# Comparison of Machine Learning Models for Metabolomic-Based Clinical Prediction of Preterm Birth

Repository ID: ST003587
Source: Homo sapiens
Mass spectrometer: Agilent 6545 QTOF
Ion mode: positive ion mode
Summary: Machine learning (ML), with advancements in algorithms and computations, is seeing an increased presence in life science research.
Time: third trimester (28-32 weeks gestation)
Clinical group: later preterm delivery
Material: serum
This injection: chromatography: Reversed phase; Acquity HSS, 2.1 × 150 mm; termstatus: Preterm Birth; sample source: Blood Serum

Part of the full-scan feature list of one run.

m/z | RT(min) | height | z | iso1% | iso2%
263.074 | 3.96 | 8.4e2 | - | - | -
247.078 | 3.96 | 5.5e2 | - | - | -
192.063 | 3.96 | 2.9e3 | - | - | -
247.049 | 3.96 | 4.7e2 | - | - | -
345.177 | 3.97 | 2.2e3 | 1 | 19 | -
202.048 | 3.97 | 1.4e3 | - | - | -
183.100 | 3.97 | 1.8e3 | - | - | -
124.076 | 3.97 | 7.1e2 | - | - | -
154.086 | 3.97 | 5.3e2 | - | - | -
303.190 | 3.97 | 5.1e2 | - | - | -
214.179 | 3.97 | 4.7e2 | - | - | -
499.252 | 3.98 | 1.9e3 | 1 | 32 | -
269.185 | 3.98 | 8.2e2 | - | - | -
409.203 | 3.98 | 7.9e2 | - | - | -
654.346 | 3.98 | 3.1e3 | 1 | 26 | -
557.293 | 3.98 | 9.2e2 | - | - | -
686.371 | 3.98 | 7.9e2 | 1 | 41 | -
471.256 | 3.98 | 5.8e2 | - | - | -
335.658 | 3.98 | 5.1e2 | - | - | -
764.430 | 3.99 | 1.9e3 | - | - | -
275.139 | 3.99 | 1.9e3 | - | - | -
183.063 | 3.99 | 8.2e2 | - | - | -
548.293 | 3.99 | 7.8e2 | - | - | -
632.363 | 3.99 | 4.9e2 | - | - | -
427.230 | 3.99 | 7.8e2 | - | - | -
189.014 | 3.99 | 4.9e2 | - | - | -
215.023 | 3.99 | 4.6e2 | - | - | -
631.330 | 4.00 | 8.4e2 | - | - | -
389.223 | 4.00 | 6.5e2 | - | - | -
386.204 | 4.01 | 2.4e3 | - | - | -
151.073 | 4.01 | 2.1e3 | - | - | -
305.147 | 4.01 | 1.0e3 | - | - | -
113.096 | 4.01 | 9.3e2 | - | - | -
839.450 | 4.02 | 1.3e3 | 1 | 49 | -
603.334 | 4.02 | 9.1e2 | - | - | -
199.058 | 4.02 | 5.3e2 | - | - | -
473.271 | 4.02 | 5.3e2 | - | - | -
390.248 | 4.02 | 2.9e3 | 1 | 19 | -
363.162 | 4.02 | 2.0e3 | - | - | -
255.120 | 4.02 | 1.2e3 | - | - | -
612.335 | 4.02 | 1.2e3 | - | - | -
192.100 | 4.02 | 9.0e2 | - | - | -
301.151 | 4.02 | 8.8e2 | - | - | -
307.162 | 4.02 | 7.4e2 | - | - | -
915.501 | 4.02 | 6.4e2 | 1 | 60 | -
442.230 | 4.02 | 5.8e2 | - | - | -
290.158 | 4.02 | 5.3e2 | - | - | -
88.509 | 4.02 | 4.8e2 | - | - | -
728.382 | 4.03 | 2.0e3 | 1 | 35 | -
179.068 | 4.03 | 1.8e3 | - | - | -
208.095 | 4.03 | 9.4e2 | - | - | -
176.105 | 4.03 | 5.3e2 | - | - | -
204.100 | 4.03 | 7.3e2 | - | - | -
667.377 | 4.04 | 1.5e3 | - | - | -
286.200 | 4.04 | 4.9e2 | - | - | -
196.058 | 4.04 | 8.0e2 | - | - | -
246.139 | 4.04 | 7.4e2 | - | - | -
253.162 | 4.04 | 6.6e2 | - | - | -
270.190 | 4.04 | 5.8e2 | - | - | -
317.155 | 4.04 | 5.6e2 | - | - | -
251.088 | 4.04 | 5.1e2 | - | - | -
167.068 | 4.05 | 1.7e3 | - | - | -
504.267 | 4.05 | 6.1e2 | - | - | -
327.661 | 4.05 | 5.7e2 | - | - | -
387.207 | 4.05 | 5.0e2 | - | - | -
213.073 | 4.05 | 1.0e3 | - | - | -
190.084 | 4.05 | 9.4e2 | - | - | -
519.316 | 4.05 | 7.2e2 | - | - | -
294.167 | 4.05 | 5.4e2 | - | - | -
152.107 | 4.05 | 4.7e2 | - | - | -
308.688 | 4.06 | 1.1e3 | - | - | -
463.290 | 4.07 | 1.7e3 | 1 | 24 | -
524.283 | 4.07 | 2.7e3 | - | - | -
260.185 | 4.07 | 9.3e2 | - | - | -
218.970 | 4.07 | 9.2e2 | - | - | -
165.049 | 4.07 | 6.5e2 | - | - | -
169.084 | 4.07 | 6.5e2 | - | - | -
100.076 | 4.08 | 2.9e3 | - | - | -
542.301 | 4.08 | 2.6e3 | 1 | 26 | -
184.170 | 4.08 | 5.7e2 | - | - | -
202.596 | 4.08 | 6.2e2 | - | - | -
97.065 | 4.08 | 5.6e2 | - | - | -
293.185 | 4.08 | 5.5e2 | - | - | -
616.369 | 4.09 | 2.3e3 | 1 | 34 | -
525.284 | 4.09 | 7.8e2 | - | - | -
414.199 | 4.09 | 5.4e2 | - | - | -
377.140 | 4.09 | 1.9e3 | 1 | 15 | -
115.041 | 4.09 | 1.6e3 | - | - | -
753.448 | 4.09 | 1.2e3 | 1 | 38 | -
309.189 | 4.09 | 5.2e2 | - | - | -
243.120 | 4.10 | 2.9e3 | - | - | -
275.080 | 4.10 | 2.2e3 | - | - | -
398.204 | 4.10 | 9.2e2 | - | - | -
191.128 | 4.10 | 7.8e2 | - | - | -
128.107 | 4.10 | 4.9e2 | - | - | -
259.115 | 4.10 | 2.0e3 | - | - | -
632.363 | 4.11 | 1.2e3 | - | - | -
594.325 | 4.12 | 3.1e3 | - | - | -
654.347 | 4.12 | 2.7e3 | - | - | -
441.246 | 4.12 | 2.3e3 | 1 | 27 | -
335.658 | 4.12 | 8.6e2 | 2 | 45 | -
215.091 | 4.12 | 6.8e2 | - | - | -
255.084 | 4.12 | 1.9e3 | - | - | -
289.125 | 4.12 | 8.8e2 | - | - | -
336.667 | 4.12 | 5.5e2 | - | - | -
264.125 | 4.13 | 1.3e3 | - | - | -
472.240 | 4.13 | 7.9e2 | - | - | -
316.686 | 4.13 | 7.8e2 | - | - | -
402.199 | 4.13 | 5.0e2 | - | - | -
289.152 | 4.14 | 1.0e3 | - | - | -
595.328 | 4.14 | 9.2e2 | - | - | -
453.230 | 4.14 | 6.3e2 | - | - | -
117.091 | 4.14 | 4.8e2 | - | - | -
202.084 | 4.14 | 3.0e3 | 1 | 10 | -
186.068 | 4.14 | 2.5e3 | - | - | -
188.068 | 4.14 | 1.0e3 | - | - | -
163.073 | 4.14 | 9.8e2 | - | - | -
116.106 | 4.14 | 6.5e2 | - | - | -
126.091 | 4.14 | 5.4e2 | - | - | -
601.319 | 4.15 | 1.3e3 | - | - | -
241.104 | 4.15 | 2.8e3 | 1 | 12 | -
371.227 | 4.15 | 6.2e2 | - | - | -
201.110 | 4.16 | 1.7e3 | - | - | -
221.128 | 4.17 | 9.8e2 | - | - | -
202.596 | 4.17 | 9.5e2 | - | - | -
322.211 | 4.17 | 7.0e2 | - | - | -
189.050 | 4.17 | 6.2e2 | - | - | -
141.091 | 4.17 | 5.0e2 | - | - | -
254.175 | 4.17 | 4.7e2 | - | - | -
172.549 | 4.17 | 5.5e2 | - | - | -
850.500 | 4.17 | 4.9e2 | - | - | -
200.164 | 4.18 | 1.3e3 | - | - | -
152.036 | 4.18 | 8.6e2 | - | - | -
147.031 | 4.18 | 8.3e2 | - | - | -
266.124 | 4.18 | 8.1e2 | - | - | -
253.154 | 4.18 | 7.7e2 | - | - | -
305.148 | 4.18 | 6.7e2 | - | - | -
91.054 | 4.18 | 4.9e2 | - | - | -
125.059 | 4.18 | 4.6e2 | - | - | -
213.073 | 4.19 | 1.9e3 | - | - | -
509.272 | 4.19 | 1.2e3 | 1 | 50 | -
263.052 | 4.19 | 6.7e2 | - | - | -
309.082 | 4.19 | 4.9e2 | - | - | -
160.133 | 4.19 | 1.5e3 | - | - | -
114.128 | 4.19 | 6.6e2 | - | - | -
197.115 | 4.20 | 1.2e3 | - | - | -
275.138 | 4.20 | 8.5e2 | - | - | -
550.260 | 4.20 | 6.2e2 | 2 | 55 | -
372.497 | 4.20 | 5.7e2 | 3 | 78 | -
301.152 | 4.20 | 5.5e2 | - | - | -
345.179 | 4.20 | 1.8e3 | 1 | 20 | -
333.150 | 4.20 | 1.6e3 | - | - | -
444.245 | 4.20 | 7.5e2 | - | - | -
291.168 | 4.21 | 2.1e3 | - | - | -
778.445 | 4.21 | 1.1e3 | - | - | -
294.085 | 4.21 | 8.9e2 | - | - | -
345.082 | 4.21 | 6.3e2 | - | - | -
231.098 | 4.21 | 5.2e2 | - | - | -
407.188 | 4.22 | 1.3e3 | - | - | -
136.562 | 4.22 | 8.2e2 | - | - | -
117.091 | 4.22 | 7.2e2 | - | - | -
213.012 | 4.22 | 5.4e2 | - | - | -
148.562 | 4.23 | 6.8e2 | - | - | -
204.099 | 4.23 | 5.0e2 | - | - | -
659.361 | 4.23 | 8.1e2 | 1 | 36 | -
498.275 | 4.23 | 6.8e2 | - | - | -
288.180 | 4.23 | 6.0e2 | - | - | -
301.096 | 4.23 | 5.2e2 | - | - | -
362.240 | 4.24 | 1.7e3 | 1 | 24 | -
123.081 | 4.24 | 1.5e3 | - | - | -
610.320 | 4.24 | 1.2e3 | 1 | 35 | -
513.303 | 4.24 | 1.2e3 | 1 | 30 | -
706.395 | 4.24 | 1.0e3 | - | - | -
269.136 | 4.24 | 9.8e2 | - | - | -
217.098 | 4.24 | 8.6e2 | - | - | -
797.440 | 4.24 | 7.1e2 | - | - | -
622.763 | 4.24 | 6.6e2 | 2 | 66 | -
364.222 | 4.24 | 1.9e3 | 2 | 42 | -
415.512 | 4.24 | 1.8e3 | 3 | 56 | -
614.780 | 4.24 | 1.6e3 | 2 | 62 | -
627.354 | 4.24 | 1.2e3 | - | - | -
402.862 | 4.24 | 9.2e2 | 3 | 64 | -
287.145 | 4.24 | 7.2e2 | - | - | -
538.300 | 4.24 | 5.6e2 | - | - | -
312.136 | 4.24 | 5.5e2 | - | - | -
353.490 | 4.25 | 1.1e3 | 3 | 75 | -
714.402 | 4.25 | 9.2e2 | - | - | -
311.886 | 4.25 | 8.3e2 | - | - | -
116.107 | 4.25 | 7.0e2 | - | - | -
742.398 | 4.25 | 5.5e2 | - | - | -
582.325 | 4.25 | 4.8e2 | - | - | -
229.104 | 4.25 | 2.7e3 | - | - | -
497.272 | 4.25 | 2.5e3 | - | - | -
723.403 | 4.25 | 1.2e3 | - | - | -
950.518 | 4.25 | 1.2e3 | 1 | 47 | 23
116.550 | 4.25 | 7.0e2 | - | - | -
380.253 | 4.25 | 6.0e2 | - | - | -
728.438 | 4.25 | 5.9e2 | - | - | -
908.507 | 4.25 | 5.8e2 | 1 | 49 | -
529.732 | 4.25 | 4.9e2 | - | - | -
